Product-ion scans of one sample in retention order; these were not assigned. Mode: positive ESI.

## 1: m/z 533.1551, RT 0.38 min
BIG PEAKS (>30%)	272.065,353.093,362.097
MID-SIZE PEAKS (5-30%)	182.033,191.040,195.089,200.044,263.061,273.065,279.041,281.070,321.051,344.086,363.099
SMALL PEAKS (<5%)	332.084,381.069

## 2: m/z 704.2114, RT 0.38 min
BIG PEAKS (>30%)	365.105
MID-SIZE PEAKS (5-30%)	163.060,362.097,366.109
SMALL PEAKS (<5%)	325.112

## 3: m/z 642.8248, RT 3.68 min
BIG PEAKS (>30%)	302.134
MID-SIZE PEAKS (5-30%)	155.081,205.082,228.132,303.142,304.131,399.235,528.269,629.322
SMALL PEAKS (<5%)	401.201,492.764

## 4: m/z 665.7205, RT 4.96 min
BIG PEAKS (>30%)	249.161,622.029
MID-SIZE PEAKS (5-30%)	86.099,101.071,136.074,169.135,197.128,211.142,231.171,241.079,258.110,277.157,292.130,405.218,406.221,421.174,441.309,510.802,534.257,540.009,615.868,623.033

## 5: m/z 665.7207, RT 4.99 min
BIG PEAKS (>30%)	622.028
MID-SIZE PEAKS (5-30%)	86.098,136.076,169.132,197.130,230.115,231.170,249.159,258.106,405.212,540.007,623.029
SMALL PEAKS (<5%)	101.073,211.142,277.156,310.210,393.225,534.260

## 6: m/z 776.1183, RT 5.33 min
BIG PEAKS (>30%)	86.097,191.119,219.113,231.170,332.198
MID-SIZE PEAKS (5-30%)	70.067,120.082,136.074,169.137,183.150,197.128,211.143,227.177,258.110,261.159,292.131,333.199,405.213,445.283,446.283,608.345,711.397

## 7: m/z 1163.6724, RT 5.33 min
BIG PEAKS (>30%)	219.112,332.196,441.306,445.284,865.447,1163.669
MID-SIZE PEAKS (5-30%)	211.146,292.128,333.198,374.245,417.285,421.171,446.284,580.348,608.340,609.346,736.396,866.449,1048.101,1105.119,1151.701,1152.695

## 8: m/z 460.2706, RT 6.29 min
BIG PEAKS (>30%)	119.086,135.081
MID-SIZE PEAKS (5-30%)	107.085,120.090,129.054,136.081,281.138

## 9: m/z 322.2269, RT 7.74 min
BIG PEAKS (>30%)	285.174,303.184
MID-SIZE PEAKS (5-30%)	85.099,95.087,109.101,112.029,112.993,131.001,149.012,167.023,211.205,223.051,267.165,285.244,286.171,304.186
SMALL PEAKS (<5%)	83.088,93.022,286.240

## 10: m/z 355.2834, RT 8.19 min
BIG PEAKS (>30%)	355.281
MID-SIZE PEAKS (5-30%)	282.309,317.175,335.189

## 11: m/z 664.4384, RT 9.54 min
BIG PEAKS (>30%)	184.073,664.434
MID-SIZE PEAKS (5-30%)	133.087,185.076,423.308,424.307,622.029

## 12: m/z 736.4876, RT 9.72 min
BIG PEAKS (>30%)	595.472,596.474
MID-SIZE PEAKS (5-30%)	93.071,135.118,184.074,335.258,597.474

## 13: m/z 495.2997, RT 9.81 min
BIG PEAKS (>30%)	494.567,495.301,495.571

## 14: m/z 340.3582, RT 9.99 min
BIG PEAKS (>30%)	340.358
MID-SIZE PEAKS (5-30%)	88.077,184.073,236.238
SMALL PEAKS (<5%)	86.094,95.087,125.001,185.080,237.239,264.268,270.316,338.344

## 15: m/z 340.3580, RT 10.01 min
BIG PEAKS (>30%)	340.358
MID-SIZE PEAKS (5-30%)	88.076,184.074
SMALL PEAKS (<5%)	125.000,236.239,264.268,270.313,338.337

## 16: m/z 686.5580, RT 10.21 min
BIG PEAKS (>30%)	184.073,250.253
MID-SIZE PEAKS (5-30%)	238.255,251.256,264.268,268.265,488.489,506.494,507.497,508.502,545.459,668.553
SMALL PEAKS (<5%)	641.417

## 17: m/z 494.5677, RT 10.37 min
BIG PEAKS (>30%)	494.568
SMALL PEAKS (<5%)	127.110,270.318,299.222,336.804,492.554

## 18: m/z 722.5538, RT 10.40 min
BIG PEAKS (>30%)	722.553
MID-SIZE PEAKS (5-30%)	184.074,585.488
SMALL PEAKS (<5%)	493.352,540.471,586.489,664.470,665.470,719.495,719.990

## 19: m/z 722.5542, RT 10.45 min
BIG PEAKS (>30%)	722.555
MID-SIZE PEAKS (5-30%)	184.072
SMALL PEAKS (<5%)	203.051,337.276,479.369,585.485,586.487,664.466,719.502,720.004

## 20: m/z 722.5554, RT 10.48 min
BIG PEAKS (>30%)	722.555
MID-SIZE PEAKS (5-30%)	184.073
SMALL PEAKS (<5%)	264.245,337.272,493.350,494.346,539.524,540.471,585.486,586.493,719.489

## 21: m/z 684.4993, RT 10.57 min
BIG PEAKS (>30%)	335.258,547.473
MID-SIZE PEAKS (5-30%)	95.088,211.207,263.238,336.260,519.365,548.476
SMALL PEAKS (<5%)	350.248

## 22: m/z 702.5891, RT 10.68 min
BIG PEAKS (>30%)	184.072,522.525
MID-SIZE PEAKS (5-30%)	200.199,256.265,266.283,284.291,302.307,365.105,523.531,540.540,541.535
SMALL PEAKS (<5%)	185.076,285.298,303.312,533.380

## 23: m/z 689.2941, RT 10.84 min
BIG PEAKS (>30%)	521.382,522.386
MID-SIZE PEAKS (5-30%)	195.088,271.191,411.349,523.387,547.474
SMALL PEAKS (<5%)	433.331

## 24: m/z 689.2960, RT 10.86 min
BIG PEAKS (>30%)	521.383,522.385
MID-SIZE PEAKS (5-30%)	195.087,243.159,265.140,411.347,433.330,523.386,547.475
SMALL PEAKS (<5%)	383.316,548.480

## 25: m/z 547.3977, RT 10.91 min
BIG PEAKS (>30%)	547.398
MID-SIZE PEAKS (5-30%)	243.160,265.140,409.335,437.363,438.368,459.343
SMALL PEAKS (<5%)	99.082,135.112,244.163,265.253,297.208,319.184,355.285,410.338,431.306,432.318,460.348,494.008,544.432,545.363,545.406

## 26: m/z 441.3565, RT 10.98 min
BIG PEAKS (>30%)	441.355

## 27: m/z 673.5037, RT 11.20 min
BIG PEAKS (>30%)	673.503
MID-SIZE PEAKS (5-30%)	184.074,293.214,337.279,419.268,447.306,535.486,585.455,587.468,671.487
SMALL PEAKS (<5%)	549.403,557.421

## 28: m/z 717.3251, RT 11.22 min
BIG PEAKS (>30%)	549.414,550.417
MID-SIZE PEAKS (5-30%)	195.088,327.254,411.348,433.332,551.418,573.486,574.488
SMALL PEAKS (<5%)	377.267

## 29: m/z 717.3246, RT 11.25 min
BIG PEAKS (>30%)	549.414,550.416
MID-SIZE PEAKS (5-30%)	195.088,551.418,573.486,574.489
SMALL PEAKS (<5%)	411.349

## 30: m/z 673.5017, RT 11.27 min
BIG PEAKS (>30%)	673.501
MID-SIZE PEAKS (5-30%)	319.224,355.286,549.408,585.450
SMALL PEAKS (<5%)	184.073,265.184,293.204,320.229,321.241,337.274,356.289,445.295,446.295,447.309,549.372,557.422,559.431,563.468,586.453,587.479,671.483

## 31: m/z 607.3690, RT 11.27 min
BIG PEAKS (>30%)	80.948,549.413,550.417
MID-SIZE PEAKS (5-30%)	82.946,299.220,321.204,411.346,439.385,440.384,461.357,551.412
SMALL PEAKS (<5%)	355.279

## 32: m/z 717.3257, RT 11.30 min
BIG PEAKS (>30%)	549.414,550.418
MID-SIZE PEAKS (5-30%)	195.088,551.417,573.488
SMALL PEAKS (<5%)	299.225,439.381,461.363,574.492

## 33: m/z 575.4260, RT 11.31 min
BIG PEAKS (>30%)	575.430
MID-SIZE PEAKS (5-30%)	271.190,293.169,437.365,439.373,440.380,459.343
SMALL PEAKS (<5%)	99.082,127.114,211.205,299.216,321.209,355.290,383.320,438.370,465.373,487.367

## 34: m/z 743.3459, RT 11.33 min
BIG PEAKS (>30%)	575.431,576.430
MID-SIZE PEAKS (5-30%)	195.088,271.187,465.393,577.438,599.504,600.506

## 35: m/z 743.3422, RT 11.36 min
BIG PEAKS (>30%)	575.427,576.434,599.504
MID-SIZE PEAKS (5-30%)	195.088,577.431,600.506
SMALL PEAKS (<5%)	271.190

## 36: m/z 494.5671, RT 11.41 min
BIG PEAKS (>30%)	494.568
SMALL PEAKS (<5%)	381.800

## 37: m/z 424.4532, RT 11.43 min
BIG PEAKS (>30%)	424.452
MID-SIZE PEAKS (5-30%)	200.203
SMALL PEAKS (<5%)	172.165,228.238

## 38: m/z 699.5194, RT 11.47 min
BIG PEAKS (>30%)	699.516
MID-SIZE PEAKS (5-30%)	293.211,417.259,561.450,562.454,563.429,611.463,628.460
SMALL PEAKS (<5%)	158.965,184.074,291.187,317.212,365.102,697.465

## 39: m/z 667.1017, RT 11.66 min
BIG PEAKS (>30%)	667.104
MID-SIZE PEAKS (5-30%)	565.492,651.765

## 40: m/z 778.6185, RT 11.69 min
BIG PEAKS (>30%)	778.619
MID-SIZE PEAKS (5-30%)	549.441
SMALL PEAKS (<5%)	477.568,607.495,608.503,639.495

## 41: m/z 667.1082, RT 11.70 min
BIG PEAKS (>30%)	667.105
MID-SIZE PEAKS (5-30%)	383.316,549.440,550.448,651.777

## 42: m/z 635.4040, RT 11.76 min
BIG PEAKS (>30%)	80.948,577.443,578.443
MID-SIZE PEAKS (5-30%)	82.945,439.381,579.449,633.468

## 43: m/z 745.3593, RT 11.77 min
BIG PEAKS (>30%)	577.445,578.447
MID-SIZE PEAKS (5-30%)	195.088,439.381,579.460
SMALL PEAKS (<5%)	299.221,321.203,677.541

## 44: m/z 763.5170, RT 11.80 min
BIG PEAKS (>30%)	101.071
MID-SIZE PEAKS (5-30%)	102.075,164.007,621.485,719.464
SMALL PEAKS (<5%)	599.500

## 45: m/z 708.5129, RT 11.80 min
BIG PEAKS (>30%)	495.267,551.330,552.334,607.392,608.395,663.453,664.460
MID-SIZE PEAKS (5-30%)	439.204,496.269,553.331,577.443,609.399,665.463,705.549,708.504

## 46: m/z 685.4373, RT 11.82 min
BIG PEAKS (>30%)	685.437

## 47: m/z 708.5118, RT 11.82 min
BIG PEAKS (>30%)	495.267,551.330,552.332,607.391,608.395,663.453,664.457
MID-SIZE PEAKS (5-30%)	439.202,496.271,553.334,577.448,609.400,665.467,705.554

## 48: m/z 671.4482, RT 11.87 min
BIG PEAKS (>30%)	603.459,604.465
MID-SIZE PEAKS (5-30%)	293.207,299.218,493.428,605.473
SMALL PEAKS (<5%)	409.332,515.401

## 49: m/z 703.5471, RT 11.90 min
BIG PEAKS (>30%)	701.532,703.550
MID-SIZE PEAKS (5-30%)	293.203,319.227,383.319,445.297,615.496
SMALL PEAKS (<5%)	447.303,564.470,613.481

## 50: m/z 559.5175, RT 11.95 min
BIG PEAKS (>30%)	559.519
MID-SIZE PEAKS (5-30%)	557.440

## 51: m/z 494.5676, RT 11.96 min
BIG PEAKS (>30%)	494.567
SMALL PEAKS (<5%)	242.283

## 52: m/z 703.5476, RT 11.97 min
BIG PEAKS (>30%)	701.533,703.549
MID-SIZE PEAKS (5-30%)	291.194,319.224,321.238,564.467,613.478
SMALL PEAKS (<5%)	135.005,293.212,383.319,409.333

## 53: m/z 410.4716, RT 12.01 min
BIG PEAKS (>30%)	410.473

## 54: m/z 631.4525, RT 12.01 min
BIG PEAKS (>30%)	563.466,564.470
MID-SIZE PEAKS (5-30%)	565.475,629.474

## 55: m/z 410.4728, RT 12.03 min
BIG PEAKS (>30%)	410.473

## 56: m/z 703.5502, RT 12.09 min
BIG PEAKS (>30%)	703.551
MID-SIZE PEAKS (5-30%)	321.237,383.316,475.345,587.458,701.533
SMALL PEAKS (<5%)	293.208,319.222,322.241,481.314,503.376,615.509,700.527

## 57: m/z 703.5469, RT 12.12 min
BIG PEAKS (>30%)	703.548
MID-SIZE PEAKS (5-30%)	293.209,321.238,475.341,587.466,701.531
SMALL PEAKS (<5%)	137.135,294.216,322.246,383.314,476.349,559.431,588.473,649.507,690.129,690.461,690.792,700.527

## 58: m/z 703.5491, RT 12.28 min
BIG PEAKS (>30%)	703.548
MID-SIZE PEAKS (5-30%)	293.207,321.240,615.494
SMALL PEAKS (<5%)	95.087,294.213,322.245,323.256,383.317,384.320,411.346,419.278,420.279,433.326,447.305,449.320,577.482,587.464,593.502,616.500,617.507,701.528

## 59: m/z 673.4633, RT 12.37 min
BIG PEAKS (>30%)	605.475,606.481
MID-SIZE PEAKS (5-30%)	603.487,607.482
SMALL PEAKS (<5%)	181.085,355.282,411.359,604.500,670.511

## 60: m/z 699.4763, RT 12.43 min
BIG PEAKS (>30%)	631.490,632.495
MID-SIZE PEAKS (5-30%)	327.257,383.317,493.423,633.500
SMALL PEAKS (<5%)	349.232,384.316,437.374

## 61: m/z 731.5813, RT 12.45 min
BIG PEAKS (>30%)	729.565,731.581
MID-SIZE PEAKS (5-30%)	321.241,605.481
SMALL PEAKS (<5%)	319.233,433.332,606.486,641.517,643.523,663.522,729.446

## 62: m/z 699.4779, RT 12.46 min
BIG PEAKS (>30%)	631.490
MID-SIZE PEAKS (5-30%)	632.498,633.499
SMALL PEAKS (<5%)	437.362,493.426,629.514,630.508

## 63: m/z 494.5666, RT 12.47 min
BIG PEAKS (>30%)	494.568
SMALL PEAKS (<5%)	494.469,494.502

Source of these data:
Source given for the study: food fermentation metagenome
Instrument: maXis
Sample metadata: extract: ethanol; food item: whipping cream (unwhipped); method: C18 RP-UHPLC, positive mode, maXis Impact; material: cream
Dataset: GFOP - Food - Plate6 chocolate tea egg
